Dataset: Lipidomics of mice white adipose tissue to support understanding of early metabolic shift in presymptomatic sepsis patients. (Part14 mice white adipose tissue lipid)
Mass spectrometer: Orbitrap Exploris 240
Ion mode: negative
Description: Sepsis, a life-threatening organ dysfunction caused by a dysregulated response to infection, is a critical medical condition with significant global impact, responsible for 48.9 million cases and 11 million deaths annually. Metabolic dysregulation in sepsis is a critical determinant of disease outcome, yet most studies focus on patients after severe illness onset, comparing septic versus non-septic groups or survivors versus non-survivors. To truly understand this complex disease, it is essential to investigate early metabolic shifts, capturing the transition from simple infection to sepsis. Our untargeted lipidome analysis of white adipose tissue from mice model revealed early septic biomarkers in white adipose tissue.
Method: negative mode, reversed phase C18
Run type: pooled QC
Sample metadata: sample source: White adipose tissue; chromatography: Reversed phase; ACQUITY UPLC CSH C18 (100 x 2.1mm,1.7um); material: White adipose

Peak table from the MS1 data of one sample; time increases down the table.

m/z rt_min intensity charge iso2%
701.998 1.92 4.6e5 1 77
206.973 1.93 2.6e6 1 -
568.362 1.93 2.4e6 1 7
210.950 1.94 6.3e5 - -
219.845 1.94 5.0e5 - -
596.010 1.96 2.7e6 1 57
637.053 1.97 2.9e6 1 32
655.976 1.97 2.5e6 1 65
645.948 1.97 1.4e6 1 82
585.981 1.97 1.2e6 1 88
579.084 1.97 8.9e5 - -
649.943 1.97 4.7e5 1 -
589.976 1.97 3.8e5 - -
693.034 1.98 3.7e5 - -
497.092 1.98 3.6e5 - -
663.995 1.99 2.6e6 1 -
300.026 1.99 1.5e6 - -
301.023 1.99 9.1e5 - -
697.973 1.99 9.0e5 1 62
695.975 1.99 7.5e5 1 -
683.005 1.99 4.7e5 - -
1141.239 2.00 3.2e6 1 102
507.121 2.00 2.1e6 - -
521.082 2.00 9.8e5 - -
664.062 2.00 7.5e5 1 43
722.009 2.00 5.9e5 - -
561.131 2.01 2.1e6 1 33
299.043 2.01 1.7e6 1 -
574.110 2.01 1.1e6 - -
636.060 2.01 7.0e5 - -
701.086 2.01 6.6e5 1 -
730.039 2.01 6.5e5 - -
1122.192 2.01 6.2e5 1 -
432.033 2.01 5.5e5 - -
606.140 2.01 5.0e5 - -
201.071 2.01 4.9e5 - -
696.109 2.01 4.8e5 - -
1125.262 2.01 4.4e5 - -
658.004 2.01 4.4e5 - -
502.859 2.01 3.8e5 - -
720.090 2.01 3.7e5 - -
732.039 2.01 3.7e5 - -
615.118 2.01 3.6e5 - -
678.026 2.01 3.5e5 - -
662.997 2.02 3.1e6 - -
298.046 2.02 2.6e6 - -
607.137 2.02 2.4e6 1 35
203.087 2.02 2.1e6 - -
447.064 2.02 1.6e6 - -
359.083 2.02 1.5e6 - -
285.065 2.02 1.3e6 - -
431.032 2.02 1.1e6 - -
683.055 2.02 8.6e5 - -
317.072 2.02 7.0e5 - -
560.135 2.02 6.9e5 - -
203.074 2.02 6.9e5 - -
695.110 2.02 5.7e5 - -
227.022 2.02 5.5e5 - -
1126.264 2.02 5.4e5 1 -
623.108 2.02 4.7e5 - -
449.061 2.02 4.7e5 - -
625.105 2.02 4.4e5 - -
685.003 2.02 4.2e5 - -
811.016 2.02 4.2e5 - -
618.057 2.02 4.2e5 1 -
579.142 2.02 4.1e5 - -
570.846 2.02 4.1e5 - -
625.031 2.02 4.0e5 - -
315.057 2.02 3.7e5 - -
686.006 2.02 3.5e5 - -
211.046 2.02 3.4e5 - -
571.111 2.03 3.3e6 1 -
480.309 2.03 1.8e6 1 -
357.014 2.03 5.5e5 - -
681.024 2.03 4.3e5 - -
719.091 2.03 4.1e5 - -
522.083 2.03 3.8e5 - -
227.492 2.03 3.5e5 - -
327.233 2.04 1.1e6 - -
721.011 2.04 5.5e5 - -
635.059 2.05 1.1e6 - -
575.108 2.05 4.3e5 - -
873.397 2.05 4.1e5 - -
731.039 2.05 3.8e5 - -
573.109 2.06 2.3e6 - -
448.064 2.06 5.4e5 - -
649.089 2.07 8.8e5 1 -
433.011 2.07 8.2e5 1 32
668.033 2.07 7.3e5 - -
454.134 2.07 5.6e5 - -
452.022 2.07 4.8e5 - -
748.044 2.07 4.2e5 - -
456.131 2.07 4.0e5 - -
889.367 2.07 3.9e5 - -
678.062 2.07 3.9e5 1 -
833.306 2.07 3.6e5 - -
852.232 2.07 3.4e5 1 -
703.084 2.07 3.4e5 - -
727.104 2.09 1.4e6 1 41
712.028 2.09 1.4e6 1 45
